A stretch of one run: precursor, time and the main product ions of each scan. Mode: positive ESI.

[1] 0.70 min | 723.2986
strong (>30%): 156.0791 213.1022 497.2567 561.2562
medium (5-30%): 110.0728 124.0410 145.0994 195.0907 357.1958 406.1848

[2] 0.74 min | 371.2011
strong (>30%): 179.0903 197.1008
medium (5-30%): 137.0685 138.0525 162.0638 175.1189 180.0744 227.0639 235.0569 269.1460

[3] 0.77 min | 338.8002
strong (>30%): 164.9208 195.0745 196.8695 219.0836
medium (5-30%): 159.0507 177.0619 180.8947 180.9064 198.9748 202.8864

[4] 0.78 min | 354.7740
strong (>30%): 180.8949 212.8439 219.0835
medium (5-30%): 159.0507 164.9207 182.8923 196.8694 202.8863 218.8605 235.0576

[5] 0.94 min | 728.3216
strong (>30%): 86.0613 171.0795 187.1110 242.1182 357.1471 359.1631 414.1708 600.2748
medium (5-30%): 542.2448 582.2645

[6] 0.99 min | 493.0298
strong (>30%): 136.0613 341.9684 401.9897
medium (5-30%): 178.0722 287.9582 303.0046 315.9529 328.9611 420.0015
weak (<5%): 312.9661

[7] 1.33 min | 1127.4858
strong (>30%): 229.1185 357.1768 399.1884
medium (5-30%): 171.0765 187.1079 268.1296 286.1400 543.2405 585.2509
weak (<5%): 244.1295

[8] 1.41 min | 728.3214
strong (>30%): 86.0613 127.0886 171.0794 187.1111 226.1228 229.1230 242.1181 341.1527 357.1469 600.2748

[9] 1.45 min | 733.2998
strong (>30%): 187.1109 244.1336
medium (5-30%): 127.0885 189.0901 217.0859 256.0974 274.1088 472.1767 490.1874 529.1991

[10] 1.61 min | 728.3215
strong (>30%): 171.0793 187.1110 242.1180 357.1473 414.1707 600.2748
medium (5-30%): 86.0612 359.1630 542.2311 582.2639

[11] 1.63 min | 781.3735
strong (>30%): 229.1186 385.2088
medium (5-30%): 127.0867 254.1504 286.1405
weak (<5%): 132.0657 155.0816

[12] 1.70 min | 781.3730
strong (>30%): 229.1183 385.2083
medium (5-30%): 127.0865 254.1499 286.1399
weak (<5%): 132.0655 155.0814

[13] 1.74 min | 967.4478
strong (>30%): 499.2510
medium (5-30%): 127.0862 155.0813 187.1075 229.1184 244.1293 313.1512 967.4363
weak (<5%): 256.1291 481.2379

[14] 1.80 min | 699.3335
strong (>30%): 244.1338 414.2072
medium (5-30%): 127.0886 169.1001 171.0795 187.1110 268.1346 301.1568 311.1779 339.1730

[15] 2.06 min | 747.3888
strong (>30%): 132.0685 143.1211 148.0639 171.1167 189.0915 205.0870 242.1559 272.1678 276.1264 446.2364

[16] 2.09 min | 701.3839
strong (>30%): 116.0725 173.0953 285.1617 400.2283
medium (5-30%): 132.0677 183.1163 228.1388 257.1661 272.1664 382.2174

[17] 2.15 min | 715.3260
strong (>30%): 171.0793 288.1613 529.2719
medium (5-30%): 86.0613 143.0838 188.1062 189.0902 242.1181 288.1215 428.1866

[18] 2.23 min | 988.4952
strong (>30%): 132.0665 342.2172 370.2125 432.1771 501.2727
medium (5-30%): 127.0875 143.1189 229.1217 257.1267 318.1324

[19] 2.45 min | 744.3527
strong (>30%): 171.0796 373.2162
medium (5-30%): 86.0614 86.0978 143.0840 203.1429 256.1706 284.1664 372.1596 655.3182

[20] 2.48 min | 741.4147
strong (>30%): 270.1501
medium (5-30%): 116.0725 127.0887 155.0842 173.0953 270.1144 456.2550
weak (<5%): 159.1157 270.0994 610.2966

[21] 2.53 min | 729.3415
strong (>30%): 318.1356 384.2321 412.2275
medium (5-30%): 86.0612 127.0886 171.0793 195.1525 224.1071 242.1180 394.2170

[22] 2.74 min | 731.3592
strong (>30%): 187.1111 228.1023 244.1340 375.1593 488.2456
medium (5-30%): 127.0887 187.0754 357.1472 357.2208 545.2684

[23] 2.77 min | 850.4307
strong (>30%): 229.1547 260.1240
medium (5-30%): 171.0764 387.2240 464.2132
weak (<5%): 143.0814 177.1022 183.1491 286.1764 434.2035

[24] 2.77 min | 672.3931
strong (>30%): 229.1551 387.2245
medium (5-30%): 127.0867 183.1495 286.1769 341.2187
weak (<5%): 155.0817 159.0766 256.1295 369.2137

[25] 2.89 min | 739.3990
strong (>30%): 86.0977 116.0723 127.0886 155.0840 187.1110 244.1339 357.2202 454.2394
medium (5-30%): 286.1822 383.2367

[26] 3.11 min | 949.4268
strong (>30%): 127.0861 949.4249
medium (5-30%): 136.0754 155.0810 453.2086 577.2258 616.2723 731.2975 795.3516 844.3810

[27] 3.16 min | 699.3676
strong (>30%): 84.0819 86.0976 129.1042
medium (5-30%): 244.1338 258.1499 286.1457 312.1980 414.2433 511.2606 671.3851

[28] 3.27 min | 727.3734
strong (>30%): 329.1996 371.2000
medium (5-30%): 86.0976 116.0723 171.0794 197.1066 217.1222 232.1447 240.1387 630.3331

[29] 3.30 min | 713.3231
strong (>30%): 86.0976 127.0885 155.0840 171.0791 187.1109 229.1590 286.1450 357.1833 527.2911 642.2976

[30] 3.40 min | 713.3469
strong (>30%): 331.1697
medium (5-30%): 86.0982 155.0851 212.1084 216.1034 269.1682 313.1591 331.1208 355.2068 383.2032

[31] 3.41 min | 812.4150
strong (>30%): 368.2293 511.2503 812.4140
medium (5-30%): 283.1404 396.2250 465.2459 493.2406 653.3615 663.3460 681.3561

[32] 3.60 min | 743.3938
strong (>30%): 318.1358 398.2850 426.2805
medium (5-30%): 86.0613 129.1043 171.0795 197.1685 299.2141 313.1934 327.2094

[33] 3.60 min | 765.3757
strong (>30%): 636.3334 765.3741
medium (5-30%): 420.2590 579.3125 590.3278
weak (<5%): 381.1751 480.2407 510.2195 601.2966 618.3200

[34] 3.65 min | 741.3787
strong (>30%): 127.0894 155.0851 270.1519
medium (5-30%): 86.0982 116.0732 171.0804 173.0962 438.2467 472.2524 567.2924

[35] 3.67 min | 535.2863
strong (>30%): 72.0802 86.0593 422.2015 535.2850
medium (5-30%): 84.0801 86.0958 120.0800 132.0647 171.0757 325.1477

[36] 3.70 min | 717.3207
strong (>30%): 171.0795 513.2406
medium (5-30%): 86.0612 86.0977 127.0886 132.0678 143.0839 242.1184 286.1456 414.1710

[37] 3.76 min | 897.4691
strong (>30%): 283.1765 318.1296 552.3509 562.3355 580.3455 897.4669
medium (5-30%): 155.0808 212.1027 311.1722 410.2407

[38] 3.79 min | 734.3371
strong (>30%): 286.1107 603.2936
medium (5-30%): 86.0618 120.0835 171.0804 343.1337 371.2024 399.1985 456.2211 575.2980

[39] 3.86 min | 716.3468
strong (>30%): 86.0977 132.0677 557.3046 585.3006
medium (5-30%): 143.1205 241.1231 286.1461 300.1612 454.2039 472.2147

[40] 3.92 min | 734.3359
strong (>30%): 86.0612 171.0794 286.1091 371.2000 374.1427 575.2949 603.2889
medium (5-30%): 86.0976 132.0675 399.1953

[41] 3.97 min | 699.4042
strong (>30%): 84.0819 86.0613 86.0976 127.0887 129.1042 229.1591 242.1543 327.1729 440.2603 699.4121

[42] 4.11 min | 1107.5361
strong (>30%): 415.2215 488.2528 489.2367
medium (5-30%): 171.0769 188.1037 220.0978 284.1619 353.2199 401.1374 460.2577

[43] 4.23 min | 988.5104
strong (>30%): 110.0718 443.3020 699.3501 798.4207 988.5078
medium (5-30%): 253.0965 366.1723 671.3581 770.4232 920.0856

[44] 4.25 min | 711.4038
strong (>30%): 86.0977 127.0887 155.0842 212.1070 229.1592 297.1988 329.1888 426.2439
medium (5-30%): 172.1109 387.2325

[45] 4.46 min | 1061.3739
strong (>30%): 415.0962 443.0904 513.1792 531.1898
medium (5-30%): 332.0217 397.0855 398.0704 495.1684 1043.3655
weak (<5%): 955.2639

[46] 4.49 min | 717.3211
strong (>30%): 86.0611 86.0976 120.0826 171.0793 188.1090 284.1660 415.2269 515.2340 543.2293 586.3157

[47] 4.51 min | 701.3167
strong (>30%): 86.0977 136.0779 193.1006 201.1271 221.0964 253.1233 336.1256
medium (5-30%): 213.1271 261.1652 421.2185

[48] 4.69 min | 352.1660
strong (>30%): 130.0661 132.0818 144.0820 159.0929
medium (5-30%): 70.0655 72.0815 84.0811 120.0817 146.0612 170.0618

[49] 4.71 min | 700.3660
strong (>30%): 86.0977 127.0886 171.0793 183.1525 213.0908 353.2251 381.2216 438.2435 516.2554 530.3004

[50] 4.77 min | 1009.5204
strong (>30%): 382.2132 384.1925 400.2243 497.2769 568.3157 586.3256 681.4011 699.4112
medium (5-30%): 216.1002 242.1523

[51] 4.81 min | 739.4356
strong (>30%): 229.1589 383.2368
medium (5-30%): 86.0976 127.0884 143.1201 155.0838 240.1384 258.1499 286.1817 339.2083

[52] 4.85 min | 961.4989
strong (>30%): 263.1402 417.2156
medium (5-30%): 127.0860 155.0805 320.1625 386.7106 548.1940 586.0500 635.0260 961.4935

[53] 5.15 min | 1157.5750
strong (>30%): 471.2108 1157.5817
medium (5-30%): 120.0809 227.1037 330.1829 374.1582 553.7767 697.3126 782.6776 800.7100

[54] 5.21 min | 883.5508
strong (>30%): 183.1495 211.1445 310.2141 409.2845 522.3665 671.4005
medium (5-30%): 185.1651 423.2990 538.3259 621.4343

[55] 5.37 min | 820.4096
strong (>30%): 201.1240 245.1141 298.1417 576.3069
medium (5-30%): 120.0807 229.1197 316.1514 358.1980 445.2108 548.3109

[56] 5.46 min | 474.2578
strong (>30%): 293.0435 339.0488
medium (5-30%): 84.0804 157.0269 222.0059 250.0011 295.0585 457.2505
weak (<5%): 278.0322 321.0396

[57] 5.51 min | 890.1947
strong (>30%): 472.0561
medium (5-30%): 291.0429 325.9510 426.0514
weak (<5%): 292.0501 309.0542 342.9768 408.0407 444.0593 454.0430

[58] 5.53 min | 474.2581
strong (>30%): 339.0489 457.2503
medium (5-30%): 70.0651 293.0441 295.0601 439.2389 457.3202
weak (<5%): 84.0805 86.0959 264.1771

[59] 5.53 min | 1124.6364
strong (>30%): 583.3238 781.4599 926.4972
medium (5-30%): 120.0800 217.1329 245.1276 342.1805 455.2647 682.3922 1124.6329

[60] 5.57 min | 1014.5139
strong (>30%): 213.1255 439.2240
medium (5-30%): 116.0712 201.1251 227.1038 298.1423 324.1585 576.3115 802.4074 1014.5219

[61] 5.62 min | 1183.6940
strong (>30%): 183.1493 211.1443 310.2136 692.4713 801.4369 1183.6957
medium (5-30%): 284.1976 355.2704 409.2831 593.4036

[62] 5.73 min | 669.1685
strong (>30%): 541.0714 553.0712 669.1655
medium (5-30%): 452.9727 469.9980 523.0603 559.0837 571.0811 581.0688 599.0770

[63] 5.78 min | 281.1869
strong (>30%): 86.0963 107.0492
medium (5-30%): 133.0647 168.1025

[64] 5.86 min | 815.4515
strong (>30%): 183.1493 211.1440 213.1243 310.2136
medium (5-30%): 103.8702 116.0708 161.0906 171.1489 603.3646

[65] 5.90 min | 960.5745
strong (>30%): 960.5834
medium (5-30%): 120.0169 143.1013 226.0229 414.2123 608.8854 686.4641 727.3689 785.5362 906.4135

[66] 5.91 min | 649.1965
strong (>30%): 225.1237
medium (5-30%): 84.0805 137.0232 208.0969 385.0873 397.0866 403.0957 415.0968 468.1591 521.1022

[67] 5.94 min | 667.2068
strong (>30%): 225.1241 415.0982
medium (5-30%): 84.0805 208.0976 314.9965 332.0229 397.0876 398.0724 443.0924 468.1611

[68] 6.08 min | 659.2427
strong (>30%): 357.0705 549.1871 567.1977 568.2059
medium (5-30%): 344.0623 425.1003 504.1506 521.1905 531.1743 550.1956

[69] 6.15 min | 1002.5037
strong (>30%): 256.1454 284.1410 412.2009 729.3971
medium (5-30%): 125.0709 159.0924 274.1200 511.2670 766.3712 784.3820

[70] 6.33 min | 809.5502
strong (>30%): 183.1497 211.1448 310.2144 427.2943
medium (5-30%): 217.1556 284.1977 355.2709 383.2669 593.4056 809.5500

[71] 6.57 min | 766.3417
strong (>30%): 326.1520 343.1785 355.1786 426.2530 454.2477 471.2738 485.2052 499.2684 607.2913 635.2866

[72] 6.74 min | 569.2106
strong (>30%): 490.1730 533.1918 551.2026
medium (5-30%): 317.0396 355.0550 489.1649 505.1966 515.1840 554.1898 569.2160

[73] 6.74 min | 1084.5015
strong (>30%): 533.1949 551.2061
medium (5-30%): 515.1855
weak (<5%): 500.1606 516.1912 518.1714 536.1816 1030.4812 1048.4926 1066.5005

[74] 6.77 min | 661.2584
strong (>30%): 533.1949 551.2067 569.2175
medium (5-30%): 489.1696 490.1761 505.1997 515.1846 554.1937
weak (<5%): 317.0417 518.1700

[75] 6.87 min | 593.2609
strong (>30%): 84.0807 225.1244
medium (5-30%): 137.0236 208.0977 220.0976 369.1468
weak (<5%): 139.8706 184.9274 450.3197

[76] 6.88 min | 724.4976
strong (>30%): 86.0982 183.1536 211.1494 342.2476
medium (5-30%): 132.1042 268.1710 284.2047 355.2792 383.2723 724.5082

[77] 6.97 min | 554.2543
strong (>30%): 426.1857
medium (5-30%): 390.1645 406.1596 408.1750 424.1695 444.1961
weak (<5%): 370.1568 380.1801 411.1617 554.2549

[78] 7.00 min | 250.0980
strong (>30%): 181.0763 227.0820
medium (5-30%): 154.0653 182.0490 209.0713
weak (<5%): 69.0699 86.0965 91.0541 182.0617 250.0953

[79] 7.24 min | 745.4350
strong (>30%): 604.5546
medium (5-30%): 95.0875 109.1033 135.1192 314.1365 315.1407 603.5444
weak (<5%): 83.0870 121.1030 343.1340

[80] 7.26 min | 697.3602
strong (>30%): 84.0801 425.3278 561.3431 697.3591
medium (5-30%): 129.1014 220.0960 226.1581 336.1912
weak (<5%): 183.1490 200.1753

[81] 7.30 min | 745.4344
strong (>30%): 604.5500
medium (5-30%): 95.0869 97.1024 109.1029 121.1024 603.5485 609.3270 660.3586
weak (<5%): 83.0864 294.2841

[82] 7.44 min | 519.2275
strong (>30%): 483.2119 501.2227 519.2340
medium (5-30%): 408.1799 437.2061 440.1932 465.2015 481.1963 486.1993 504.2097

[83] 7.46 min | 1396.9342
strong (>30%): 337.2522 412.2851 430.2955 466.3157
medium (5-30%): 319.2419 448.3057
weak (<5%): 158.0807 209.1322 213.1634 227.1429

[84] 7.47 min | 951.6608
strong (>30%): 338.2556 412.2852 413.2884 414.2914 415.2944 431.2990 432.3018 467.3193 468.3221
medium (5-30%): 430.2958

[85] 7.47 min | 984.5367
strong (>30%): 412.2856 483.2071 501.2173 519.2282
medium (5-30%): 337.2526 430.2962 465.1968 486.1938 504.2043 984.5371

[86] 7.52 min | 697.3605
strong (>30%): 425.3331 561.3503 697.3675
medium (5-30%): 84.0813 220.0991 226.1613 336.1959
weak (<5%): 129.1031 543.2813 571.3183

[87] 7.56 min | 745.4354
strong (>30%): 604.5502
medium (5-30%): 83.0868 95.0868 109.1027 135.1186 603.5469
weak (<5%): 97.1022 121.1029 294.2833 660.3458

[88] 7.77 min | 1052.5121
strong (>30%): 517.1964 535.2069
medium (5-30%): 463.1490 502.1752 518.2066 980.4763 998.4662 1016.4988 1034.5162 1052.5111

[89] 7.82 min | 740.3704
strong (>30%): 143.0726 155.0728 211.1001
medium (5-30%): 87.0451 185.0836 229.1113 241.1108 259.1210 345.1604 641.6945

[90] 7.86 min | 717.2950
strong (>30%): 195.0662 269.1042 281.1055 299.1160 355.1429 367.1427 385.1553 441.1822 471.1929 527.2186

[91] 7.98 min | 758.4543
strong (>30%): 758.4569
medium (5-30%): 94.9851 299.0645 417.1443 443.0318 612.3753 617.5549

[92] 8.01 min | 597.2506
strong (>30%): 518.1888 520.2048 538.2155 556.2264
medium (5-30%): 255.9794 339.1632 367.1947 395.1902 516.1732 574.2375

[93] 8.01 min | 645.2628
strong (>30%): 535.2042
medium (5-30%): 410.1083 492.1863 507.2093 517.1938 553.2154
weak (<5%): 410.1894 491.1770 505.1949 518.2020

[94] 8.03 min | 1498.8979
strong (>30%): 464.2831
medium (5-30%): 339.2689 482.2934 500.3038
weak (<5%): 208.0641 215.1801 321.2584 328.1585 354.1732 999.5988

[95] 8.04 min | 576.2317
strong (>30%): 507.2091 517.1939 535.2043
medium (5-30%): 354.0455 355.0538 410.1086 410.1900 424.0865 492.1875 553.2150

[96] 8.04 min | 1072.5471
strong (>30%): 520.2015
medium (5-30%): 518.1904 538.2125 556.2240 983.4706 1019.5063 1037.5106 1055.5112
weak (<5%): 519.2065 1001.4799

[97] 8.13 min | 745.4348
strong (>30%): 604.5545
medium (5-30%): 83.0871 95.0875 109.1029 121.1034 603.5493
weak (<5%): 84.0819 97.1024 135.1195 609.3532

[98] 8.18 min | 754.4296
strong (>30%): 754.4317
medium (5-30%): 152.0799 164.0080 182.8418 198.9484 355.1489 396.7607 554.3130 608.3401
weak (<5%): 88.9472

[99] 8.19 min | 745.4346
strong (>30%): 604.5549
medium (5-30%): 83.0872 84.0822 95.0876 109.1031 121.1040 135.1199 473.3395 603.5521 609.3602

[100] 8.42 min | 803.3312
strong (>30%): 281.0997 441.1736 803.3301
medium (5-30%): 195.0626 269.0997 355.1359 367.1361 471.1838 527.2099 613.2462

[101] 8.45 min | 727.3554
strong (>30%): 183.1525 211.1478 374.1690 402.1646
medium (5-30%): 116.0724 229.1595 261.0806 307.0890 326.2138 499.2186

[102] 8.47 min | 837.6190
strong (>30%): 355.2645 356.2679 357.2710 373.2756 374.2793 375.2825
medium (5-30%): 358.2738 376.2851 427.3267 428.3301

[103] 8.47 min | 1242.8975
strong (>30%): 355.2627 373.2739
medium (5-30%): 426.3221 799.5712 817.5821
weak (<5%): 245.1533 319.2426 337.2522 391.2855 781.5634

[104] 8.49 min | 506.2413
strong (>30%): 389.1622 445.1886 465.2143
medium (5-30%): 174.9896 185.0105 203.0213 411.1838 427.1763 429.1951 447.2037

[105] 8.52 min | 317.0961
strong (>30%): 237.0667 285.0708
medium (5-30%): 61.0106 75.0262 112.0215 144.0446 181.0764 209.0715 224.0590 303.0814

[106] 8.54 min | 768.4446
strong (>30%): 768.4426
medium (5-30%): 568.3281 622.3409 650.3323
weak (<5%): 407.2354 451.2257 454.1520 469.2357 551.3022 750.4261

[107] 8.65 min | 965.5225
strong (>30%): 129.1023 841.5058
medium (5-30%): 226.1196 243.1468 277.1318 295.1420 308.2599 619.4177 637.4255 965.5253

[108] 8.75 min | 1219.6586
strong (>30%): 1219.6656
medium (5-30%): 129.1021 226.1184 243.1462 727.4446 931.5220 968.0054

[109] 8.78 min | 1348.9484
strong (>30%): 414.3010 415.3044
medium (5-30%): 321.2575 339.2679 432.3107 433.3148 450.3214 451.3258
weak (<5%): 322.2626 340.2748

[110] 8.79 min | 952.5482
strong (>30%): 467.2142 485.2258 503.2394 952.5504
medium (5-30%): 410.1932 414.3033 439.2208 457.2272 504.2405 934.5386

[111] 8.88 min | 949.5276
strong (>30%): 129.1019 226.1187 243.1451 949.5266
medium (5-30%): 209.0920 256.2636 308.2591 534.2524 727.4414 745.4505

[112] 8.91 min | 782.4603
strong (>30%): 782.4593
medium (5-30%): 454.1504 582.3439 664.3488
weak (<5%): 465.2425 467.2574 483.2511 500.2533 565.3170 636.3538

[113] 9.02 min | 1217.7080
strong (>30%): 1217.7083
medium (5-30%): 129.1022 144.0102 176.8390 215.1403 246.1819 327.2032 444.2792 548.2258

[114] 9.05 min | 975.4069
strong (>30%): 975.4019
medium (5-30%): 195.0630 281.1006 355.1371 367.1372 441.1747 453.1745 527.2101 557.2198 613.2460

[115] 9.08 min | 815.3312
strong (>30%): 281.1002 367.1365 453.1732 539.2087 815.3239
medium (5-30%): 195.0630 299.1108 385.1474 471.1832 625.2458

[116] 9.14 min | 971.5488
strong (>30%): 110.0712 624.3810 753.4250 971.5512
medium (5-30%): 181.1087 209.1038 267.1099 338.1475 485.2348 866.5085

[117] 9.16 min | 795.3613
strong (>30%): 409.1760 410.1797 411.1821
medium (5-30%): 597.3630
weak (<5%): 337.1319 410.1138 596.3612 651.3716 679.3698 780.4523

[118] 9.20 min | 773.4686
strong (>30%): 773.4613
medium (5-30%): 110.0709 437.1947 632.5704 688.3766
weak (<5%): 209.1053 285.1204 440.2024 573.3525 591.3582

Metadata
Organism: Burkholderia
Mass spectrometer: Orbitrap ID-X
Preparation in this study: Culture extracts made by butanol extraction, XAD resin adsorption or methanol pellet extraction; non-targeted LC-MS/MS on an Orbitrap ID-X.
Sample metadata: medium: 2S4G; method: Orbitrap ID-X LC-MS/MS; extract: methanol pellet extraction
Study: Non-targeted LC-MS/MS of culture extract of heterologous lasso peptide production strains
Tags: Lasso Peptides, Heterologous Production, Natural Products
